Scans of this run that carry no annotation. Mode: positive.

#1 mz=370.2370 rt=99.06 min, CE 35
134.9461;33%
154.1416;4%
160.8812;5%
175.0388;11%
182.1638;6%
187.0298;5%
188.9131;11%
210.2466;8%
225.1345;6%
248.2258;100%
267.2150;45%
274.1834;22%
280.1735;5%
285.1325;52%
288.2816;5%
327.9887;5%
340.1987;10%
342.3653;6%
352.1523;15%

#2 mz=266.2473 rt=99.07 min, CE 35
79.0205;10%
87.9821;5%
90.9430;6%
94.9188;32%
96.9340;16%
98.1068;4%
104.9937;6%
106.9800;4%
109.0182;11%
118.9102;22%
121.0408;11%
122.8982;7%
133.0819;18%
136.9943;12%
142.1629;4%
161.1413;20%
168.1776;10%
179.1529;89%
182.0594;12%
184.1412;7%
193.0299;8%
196.0987;100%
210.0969;6%
238.2763;11%

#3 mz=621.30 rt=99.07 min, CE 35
255.0195;27%
323.3258;15%
324.3336;14%
399.9481;31%
449.2693;9%
456.0532;8%
457.7550;19%
467.3870;13%
476.3441;14%
488.4956;10%
491.2867;9%
502.1711;10%
536.1042;58%
545.4712;19%
553.0013;8%
556.8394;9%
559.5089;8%
560.3452;6%
572.6083;11%
573.8493;12%
576.4622;6%
584.2323;9%
586.0298;7%
589.5295;16%
593.2978;7%
602.5510;51%
603.3094;100%
611.4570;8%

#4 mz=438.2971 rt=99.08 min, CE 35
284.3469;29%
420.3228;100%

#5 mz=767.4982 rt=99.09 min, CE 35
263.1859;11%
291.2805;22%
301.2759;20%
397.3297;7%
401.0934;21%
409.0339;19%
425.3268;17%
438.0559;11%
455.4307;43%
508.5508;14%
533.2486;11%
545.5432;24%
563.1962;12%
591.7480;24%
599.4819;32%
601.7697;19%
622.1867;7%
626.7132;8%
654.5529;20%
657.4348;50%
662.4896;12%
701.7140;23%
714.4439;7%
731.2576;79%
731.9755;13%
748.7309;37%
749.7181;100%
750.6711;16%

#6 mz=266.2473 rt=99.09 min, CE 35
77.0227;7%
82.9931;6%
88.0497;6%
90.8744;6%
92.9130;16%
94.8821;31%
96.9902;23%
97.8951;6%
105.0456;8%
107.0689;4%
108.8745;12%
119.1009;33%
121.0116;6%
123.0297;6%
132.8741;8%
134.9193;8%
137.1036;8%
140.1651;5%
161.0868;31%
168.1004;13%
170.1131;5%
179.0094;83%
182.1930;18%
193.1181;5%
196.1797;100%
198.1214;5%
238.1898;7%

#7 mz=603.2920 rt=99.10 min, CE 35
255.1247;5%
261.2687;6%
269.3163;77%
287.1996;48%
299.0552;9%
301.0942;6%
317.2198;28%
335.1752;10%
361.3107;100%
364.3642;5%
384.1323;8%
440.4268;4%
441.1477;7%
449.4333;5%
463.0937;5%
472.4978;5%
499.3420;4%
542.4370;6%
556.8939;8%
571.2227;10%
584.6307;28%
585.4634;68%

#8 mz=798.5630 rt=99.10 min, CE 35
287.1968;7%
339.1072;6%
368.0671;7%
438.2357;4%
607.2775;9%
645.3819;6%
727.6174;8%
738.1402;11%
762.2717;12%
780.4336;100%

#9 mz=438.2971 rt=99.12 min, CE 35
266.2817;6%
284.3191;30%
420.3260;100%

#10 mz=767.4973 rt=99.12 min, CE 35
229.1271;35%
237.0778;37%
255.0221;82%
311.3587;23%
375.7394;21%
384.2119;29%
386.1031;7%
412.3973;46%
461.4075;60%
468.3337;64%
493.4196;84%
497.7528;64%
525.2845;50%
566.3286;44%
609.1962;24%
611.6005;30%
654.3982;100%
664.2193;46%
704.8065;68%
712.4680;57%
723.6041;44%
729.0094;43%
730.5706;82%
739.5546;59%
749.5216;23%

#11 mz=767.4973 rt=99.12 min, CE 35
515.5406;14%
583.6196;19%
588.4044;39%
664.4702;100%
707.3698;54%
750.8322;40%

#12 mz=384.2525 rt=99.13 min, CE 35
135.0500;20%
136.0610;13%
136.8838;4%
161.1348;4%
186.9820;12%
188.0844;9%
189.0567;7%
217.1792;6%
218.0368;10%
219.1041;7%
257.2749;5%
283.1787;26%
284.1435;100%
285.2332;91%
312.2547;17%
313.2442;20%
368.1086;5%

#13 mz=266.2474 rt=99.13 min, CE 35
80.8871;7%
82.9745;7%
88.0459;5%
92.9657;4%
94.9276;32%
96.9645;22%
105.0686;10%
107.0821;7%
108.9597;12%
111.0420;4%
119.0483;8%
123.0063;7%
132.9828;10%
137.0963;5%
150.9592;5%
153.8947;5%
161.2026;13%
168.0547;9%
178.2106;5%
179.1194;56%
182.1333;7%
196.1003;100%
210.1658;5%

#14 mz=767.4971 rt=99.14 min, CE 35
345.3112;22%
363.3068;33%
432.7753;77%
470.2621;58%
482.7057;49%
516.2816;30%
531.5693;20%
573.7042;33%
595.7583;29%
620.6320;100%
702.5187;54%
711.1516;16%
725.3263;35%
730.5562;34%
749.6158;78%
750.4024;49%
751.7745;67%

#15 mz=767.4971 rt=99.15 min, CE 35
333.0954;9%
347.3622;11%
386.9916;19%
439.4709;10%
447.4798;18%
457.1460;21%
458.5204;10%
483.5219;29%
501.4437;20%
506.4980;36%
560.3487;13%
587.1474;39%
603.4958;100%
620.1068;55%
623.7209;67%
638.2654;9%
640.3779;25%
654.4880;34%
655.3304;97%
719.2532;13%
722.1088;9%
731.8592;33%
733.5753;13%
734.4951;15%
741.3843;26%
749.4946;97%
750.2529;38%
751.1723;26%

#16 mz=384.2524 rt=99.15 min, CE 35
134.9269;20%
135.9764;17%
137.0478;5%
162.0605;9%
173.0430;7%
176.1680;5%
187.1679;9%
188.0988;7%
189.0850;8%
217.0062;7%
218.1437;4%
258.2648;6%
259.1110;5%
264.1595;5%
283.1725;30%
284.1531;100%
285.2319;91%
286.2537;6%
287.2786;10%
312.2243;22%
313.2885;27%
314.2083;5%
315.1912;7%

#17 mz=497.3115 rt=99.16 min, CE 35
384.3655;100%
465.2791;7%
479.3099;11%

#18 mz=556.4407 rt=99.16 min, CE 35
371.3092;5%
539.3024;100%

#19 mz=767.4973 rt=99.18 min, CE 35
385.3007;74%
447.2013;56%
494.7330;55%
515.5628;38%
516.4311;29%
533.4803;100%
555.3840;77%
575.0571;15%
597.1245;18%
600.5142;11%
647.5215;14%
701.7489;34%
706.4612;33%
749.5173;37%
750.4080;70%
751.6697;7%

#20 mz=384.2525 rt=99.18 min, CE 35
135.0262;20%
136.0271;12%
136.8902;8%
161.1280;5%
162.0343;5%
175.0683;11%
176.1423;4%
187.1048;7%
188.1756;5%
189.0259;5%
240.2774;7%
283.1475;24%
284.1810;100%
285.1798;77%
286.2399;7%
287.2457;9%
312.1992;15%
313.2603;9%

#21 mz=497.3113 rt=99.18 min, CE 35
384.3611;100%
465.2638;5%
478.4274;4%
479.3375;7%

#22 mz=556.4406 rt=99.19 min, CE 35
371.3298;5%
539.3939;100%

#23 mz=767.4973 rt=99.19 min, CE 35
263.7179;45%
433.4512;52%
449.1186;24%
521.5436;46%
525.5428;36%
549.3016;69%
550.8309;33%
561.2603;60%
569.6748;33%
572.1765;34%
585.5920;94%
603.5705;21%
604.4346;44%
623.6302;30%
633.5268;44%
709.5139;28%
716.5112;56%
725.2313;13%
726.6320;24%
733.9269;100%
735.2958;20%
750.2315;49%
751.2350;85%
752.8694;27%

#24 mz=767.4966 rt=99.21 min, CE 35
245.0910;7%
356.4325;7%
411.1352;14%
416.9648;16%
470.1976;13%
471.3834;20%
503.5609;13%
556.3904;8%
604.2989;9%
612.2128;18%
650.4762;18%
653.6838;32%
656.4385;20%
665.5510;20%
683.6299;4%
701.3738;9%
714.6422;10%
716.1340;23%
719.9418;24%
723.7186;7%
751.4310;100%

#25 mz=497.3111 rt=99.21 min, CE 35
384.2726;100%
465.0200;5%

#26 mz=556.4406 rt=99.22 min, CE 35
301.0422;4%
371.3074;5%
539.3083;100%

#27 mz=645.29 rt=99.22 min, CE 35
334.3041;100%
335.2714;11%
398.2514;13%
399.0122;4%
463.2242;6%
464.3343;4%
465.3691;10%
523.7903;6%
532.1802;6%
559.3931;6%
609.3635;4%
627.3337;20%

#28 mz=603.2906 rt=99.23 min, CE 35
189.0994;5%
203.2494;10%
259.3112;11%
269.3384;74%
283.1866;11%
289.3303;5%
317.1452;14%
325.2394;6%
335.0710;5%
361.2795;100%
375.0672;5%
377.2575;4%
380.8661;6%
401.1719;9%
441.4289;31%
447.3761;5%
467.2313;6%
481.1899;5%
542.6087;4%
547.6345;8%
553.8398;8%
556.4251;10%
584.4351;31%
585.4174;65%
586.4954;5%

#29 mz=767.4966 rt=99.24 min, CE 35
394.2938;84%
398.2302;11%
515.0988;21%
517.6288;10%
572.3640;10%
624.1566;34%
637.3215;100%
723.6190;37%
753.7288;40%

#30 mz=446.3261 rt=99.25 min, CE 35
136.0419;5%
165.0629;23%
182.0697;100%
400.3741;62%
414.1784;4%
418.4533;9%
428.1956;32%

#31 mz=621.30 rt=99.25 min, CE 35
251.8567;7%
269.2052;13%
331.1292;7%
335.3606;21%
351.8056;18%
361.2321;15%
396.0848;6%
415.2441;11%
424.4559;6%
438.2664;8%
445.5334;9%
474.2786;8%
475.2792;11%
482.7983;14%
497.3724;14%
507.2809;16%
508.5941;7%
520.3072;22%
521.5326;16%
536.3723;31%
538.3281;13%
542.5332;9%
547.5023;9%
579.4913;9%
585.4229;10%
589.7304;8%
602.6471;26%
603.3740;100%

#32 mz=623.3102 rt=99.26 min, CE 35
226.0865;5%
227.0826;5%
251.2543;9%
252.2100;5%
313.2034;9%
365.4149;5%
391.3448;16%
392.4155;7%
426.2841;7%
427.5250;7%
453.2923;11%
454.2048;20%
455.3486;6%
475.3409;6%
476.3952;18%
477.4813;9%
511.3477;13%
538.3661;27%
539.2693;100%
540.4049;38%

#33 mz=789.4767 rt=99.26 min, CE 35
295.0431;6%
352.8495;10%
359.3294;8%
367.9490;28%
406.4235;100%
421.4532;25%
458.3277;51%
473.3070;8%
504.0900;30%
527.6710;20%
539.7283;16%
623.6529;12%
676.4313;26%
700.7823;24%
701.4937;8%
704.7378;7%
714.1986;23%
715.5716;16%
729.2734;85%
730.9527;17%
745.3486;22%
755.4440;40%
770.5994;82%
771.5212;50%

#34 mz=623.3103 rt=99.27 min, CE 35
251.2731;10%
312.2195;8%
364.2626;4%
390.2526;12%
453.1137;10%
475.3248;14%
510.3498;6%
538.2768;100%

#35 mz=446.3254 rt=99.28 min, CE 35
136.0190;4%
165.0375;17%
182.0887;100%
399.2259;5%
400.3477;51%
414.3842;7%
415.1239;5%
428.2834;32%

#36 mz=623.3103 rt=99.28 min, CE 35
226.8696;4%
251.0837;5%
252.1843;7%
312.2379;5%
313.2404;7%
365.2133;6%
373.2514;6%
390.3054;6%
391.2018;18%
454.2619;13%
455.2411;5%
475.2375;8%
476.3083;19%
477.4328;6%
511.4210;11%
538.4247;16%
539.2759;100%
540.3763;58%
606.7119;5%

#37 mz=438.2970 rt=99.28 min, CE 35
284.3176;25%
420.3244;100%
421.3611;64%

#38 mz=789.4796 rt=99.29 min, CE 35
238.1699;6%
297.1735;9%
406.4148;100%
561.4626;38%
634.9615;9%
746.7538;59%
771.1661;24%

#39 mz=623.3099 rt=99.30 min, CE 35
251.2213;7%
312.2887;5%
364.3494;6%
390.2883;16%
453.2248;13%
475.2998;14%
510.2377;5%
538.3548;100%

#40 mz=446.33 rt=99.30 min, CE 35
165.0004;15%
181.9846;100%
400.3944;58%
418.4818;7%
428.3535;25%

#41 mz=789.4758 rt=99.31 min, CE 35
302.7933;11%
406.3452;10%
771.0152;40%
772.5695;100%

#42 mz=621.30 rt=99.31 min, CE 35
321.3364;11%
335.2872;23%
361.1407;15%
417.2336;14%
419.2222;4%
446.6727;17%
476.5042;13%
514.9696;7%
522.0535;6%
533.2901;13%
536.3837;23%
567.5598;26%
575.5070;7%
579.7216;10%
589.3229;10%
603.1018;100%

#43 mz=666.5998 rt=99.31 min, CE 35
283.0699;23%
302.9516;26%
361.8567;53%
366.4122;8%
386.3787;16%
388.2703;11%
398.3865;39%
400.2852;12%
429.4704;10%
466.7480;14%
478.3934;27%
485.3990;10%
561.4745;19%
594.5407;12%
617.3036;40%
620.0915;21%
630.5687;46%
631.1694;23%
648.2766;100%
648.9378;8%
649.5631;9%

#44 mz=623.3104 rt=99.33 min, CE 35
251.1294;6%
312.3610;8%
364.3462;5%
390.1932;10%
425.1784;4%
453.0820;8%
475.2806;17%
510.2890;9%
538.3649;100%

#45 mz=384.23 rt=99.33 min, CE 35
135.0221;18%
160.9884;9%
173.0553;6%
175.1238;5%
187.0424;12%
201.1103;4%
217.1488;9%
283.1850;100%
285.1706;7%
311.2361;27%

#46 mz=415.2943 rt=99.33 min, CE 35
151.1040;79%
162.7966;5%
191.1205;7%
249.0556;21%
260.2250;12%
265.0190;32%
283.1976;19%
299.3293;16%
301.0386;19%
321.3676;27%
322.1388;13%
327.1355;16%
337.2129;6%
339.7487;14%
341.0224;13%
342.0112;5%
363.9322;18%
368.9790;23%
387.0732;6%
390.3763;7%
397.3099;100%
400.3886;10%

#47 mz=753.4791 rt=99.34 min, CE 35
284.3395;4%
327.2592;12%
359.3212;8%
389.2348;14%
412.1630;11%
442.1369;18%
468.5172;8%
469.2739;8%
529.2218;8%
548.2460;15%
563.1849;8%
603.1221;21%
622.4633;15%
623.2198;13%
658.7391;10%
662.8098;8%
684.2842;8%
700.2147;19%
709.5850;93%
710.6365;85%
721.1981;13%
723.4808;16%
735.5076;100%

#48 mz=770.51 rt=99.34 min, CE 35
269.1084;53%
359.3384;12%
366.1066;46%
368.4132;17%
453.4724;30%
521.4754;100%
598.5457;89%
620.3388;55%
629.5831;55%
657.1834;37%
672.6507;11%
752.4739;40%
753.6947;11%

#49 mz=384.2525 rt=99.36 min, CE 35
135.0244;22%
161.0494;8%
173.0560;7%
187.1566;14%
217.1147;9%
257.1958;4%
283.1857;100%
285.2472;8%
311.2220;22%

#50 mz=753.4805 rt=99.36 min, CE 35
370.1860;11%
376.1733;43%
395.4232;19%
561.3328;20%
584.6993;18%
631.1019;6%
709.6682;11%
710.5887;49%
715.4724;5%
735.6035;100%

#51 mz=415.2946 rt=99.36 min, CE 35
133.0640;41%
150.8798;8%
162.8583;5%
176.8698;7%
206.1324;7%
238.8311;21%
265.1518;11%
271.0128;6%
323.3452;13%
329.0813;40%
340.8517;51%
344.2915;39%
356.4307;14%
368.9857;22%
396.4725;9%
397.4901;100%
401.4775;20%
406.0334;41%

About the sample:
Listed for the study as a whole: food metagenome, blank sample
MS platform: LTQ-FT (Thermo Fisher Scientific)
This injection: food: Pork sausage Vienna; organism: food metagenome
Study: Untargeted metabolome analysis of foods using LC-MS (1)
